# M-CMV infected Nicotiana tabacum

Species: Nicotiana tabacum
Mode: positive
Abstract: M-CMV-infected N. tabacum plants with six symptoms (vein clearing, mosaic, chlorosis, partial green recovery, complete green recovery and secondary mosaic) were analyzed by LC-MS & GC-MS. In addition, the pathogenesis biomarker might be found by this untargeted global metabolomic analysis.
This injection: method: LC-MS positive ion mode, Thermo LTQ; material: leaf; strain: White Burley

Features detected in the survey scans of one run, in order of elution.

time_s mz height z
111 122.1 1.7e4 -
111 627.5 1.5e4 1
111 536.3 1.5e4 -
111 177.1 1.5e4 -
112 282.2 5.9e4 -
112 144.1 2.9e4 -
112 219.1 3.9e4 -
112 364.1 1.4e4 -
113 298.1 2.6e4 -
113 388.3 2.3e4 -
113 389.2 1.3e4 -
113 324.1 2.2e4 -
113 382.3 1.9e4 1
113 459.4 1.8e4 1
113 308.2 1.6e4 -
113 178.1 1.6e4 -
113 233.3 1.5e4 -
113 302.3 7.1e4 1
113 246.1 2.7e4 -
113 305.1 2.7e4 -
113 284.3 1.8e4 -
113 257.2 1.7e4 -
113 289.1 1.7e4 -
113 368.2 1.5e4 -
113 453.1 1.4e4 -
114 162.3 4.4e4 -
114 451.1 3.2e4 -
114 343.0 3.2e4 -
114 435.2 2.4e4 -
114 451.7 2.2e4 -
114 170.2 4.2e4 -
114 194.1 3.5e4 -
114 485.5 3.3e4 1
114 245.2 2.6e4 -
114 450.1 1.8e4 -
114 262.1 1.4e4 -
115 247.1 5.6e4 -
115 338.0 4.4e4 -
115 251.2 3.1e4 -
115 627.5 1.9e4 1
115 339.0 5.1e4 1
115 337.0 3.5e4 -
115 336.0 2.7e4 -
115 297.1 2.4e4 -
115 248.1 1.9e4 -
115 239.0 6.4e4 1
115 392.3 4.0e4 1
115 249.0 3.9e4 -
115 353.0 3.2e4 -
115 82.3 3.1e4 -
115 238.2 3.0e4 -
115 226.1 2.6e4 -
115 295.2 2.3e4 -
115 556.1 2.0e4 -
115 354.1 1.6e4 -
115 357.9 1.5e4 -
116 225.2 6.5e4 -
116 298.1 4.6e4 1
116 270.1 2.2e4 -
116 227.1 1.8e4 -
117 100.0 4.7e4 -
117 235.2 3.4e4 -
117 192.1 2.0e4 -
117 266.1 1.5e4 -
117 303.5 1.5e4 -
117 295.5 3.3e4 -
117 221.1 2.1e4 -
117 294.2 1.6e4 -
117 222.1 1.4e4 -
117 121.0 1.4e4 -
117 310.2 1.4e4 -
117 301.2 1.4e4 -
117 449.4 2.0e4 1
117 284.0 2.0e4 -
118 219.1 6.5e4 -
118 154.0 3.5e4 -
118 237.2 3.0e4 -
118 246.2 2.9e4 -
118 401.1 1.9e4 -
118 374.1 1.4e4 -
119 105.1 5.3e4 -
119 329.1 2.0e4 -
119 260.2 2.4e4 -
120 400.0 7.2e4 -
120 224.1 3.9e4 -
120 228.1 1.7e4 -
120 297.1 1.5e4 -
120 333.4 1.4e4 -
121 408.2 1.6e4 -
121 182.1 4.8e4 -
121 206.0 4.3e4 -
121 295.2 2.0e4 -
121 353.2 1.7e4 -
122 203.1 6.8e4 -
122 347.4 2.1e4 -
122 309.2 1.9e4 -
122 217.1 4.0e4 -
122 226.2 1.9e4 -
123 184.1 6.9e4 -
123 178.1 6.4e4 -
123 449.3 3.1e4 1
123 252.1 1.4e4 -
124 189.1 4.1e4 -
124 233.2 2.7e4 -
124 306.3 2.7e4 -
124 268.1 2.7e4 -
124 188.1 6.2e4 -
124 165.0 2.9e4 -
124 175.0 1.8e4 -
124 155.1 1.4e4 -
124 140.0 2.2e4 -
125 218.1 5.6e4 -
125 346.3 2.5e4 -
125 100.0 1.6e4 -
125 261.2 2.7e4 -
125 174.1 1.5e4 -
126 242.1 7.3e4 -
126 341.0 5.7e4 1
126 238.1 5.5e4 -
126 204.2 4.0e4 -
126 310.2 3.0e4 1
126 307.1 2.0e4 -
126 319.2 1.9e4 -
126 439.1 1.6e4 -
126 236.0 2.1e4 -
126 286.3 1.7e4 -
126 214.1 1.6e4 -
127 254.2 4.0e4 -
127 293.5 3.5e4 -
127 157.1 2.5e4 -
127 129.1 1.7e4 -
127 128.0 5.5e4 -
127 384.2 2.0e4 -
127 257.1 5.2e4 -
127 385.5 2.5e4 -
128 296.0 6.0e4 -
128 385.1 3.8e4 1
129 166.1 5.5e4 -
129 332.3 5.3e4 1
129 359.3 4.4e4 1
129 364.3 1.7e4 -
129 336.2 1.7e4 -
129 367.7 1.6e4 -
129 230.1 4.5e4 -
129 212.1 4.4e4 -
129 247.2 2.8e4 -
129 235.2 2.6e4 -
129 390.9 2.2e4 -
130 228.3 3.0e4 -
130 370.1 1.4e4 -
130 221.1 1.4e4 -
130 352.4 1.6e4 -
131 208.1 7.9e4 -
131 280.1 6.3e4 -
131 213.0 2.3e4 -
131 516.4 1.4e4 1
131 253.2 3.4e4 -
131 193.9 1.7e4 -
131 387.4 1.4e4 -
132 186.1 6.8e4 -
132 295.3 2.4e4 -
132 485.9 2.2e4 -
132 191.1 1.8e4 -
132 290.2 1.6e4 -
133 294.1 2.6e4 -
133 187.1 2.1e4 -
133 526.6 1.4e4 1
133 158.1 3.2e4 -
133 599.6 3.1e4 1
133 361.3 2.8e4 1
133 231.2 2.4e4 -
133 483.4 1.7e4 1
134 303.4 3.1e4 -
134 330.2 1.9e4 -
134 245.0 1.9e4 -
134 438.3 6.6e4 -
134 146.1 4.2e4 -
134 323.0 3.9e4 -
134 439.2 3.8e4 -
134 307.3 3.4e4 -
134 328.2 1.7e4 -
134 244.1 1.5e4 -
134 243.3 1.4e4 -
135 515.3 6.3e4 1
135 370.1 5.3e4 1
135 387.1 4.4e4 -
135 223.1 2.6e4 -
135 295.1 2.5e4 -
135 340.2 1.7e4 -
135 354.7 1.5e4 -
135 232.2 7.2e4 -
135 579.1 6.6e4 1
135 283.2 2.0e4 -
135 372.1 1.8e4 -
135 341.0 1.7e4 -
135 518.1 1.6e4 -
135 487.9 6.2e4 1
135 441.1 5.0e4 1
135 890.2 3.0e4 -
135 417.2 2.9e4 -
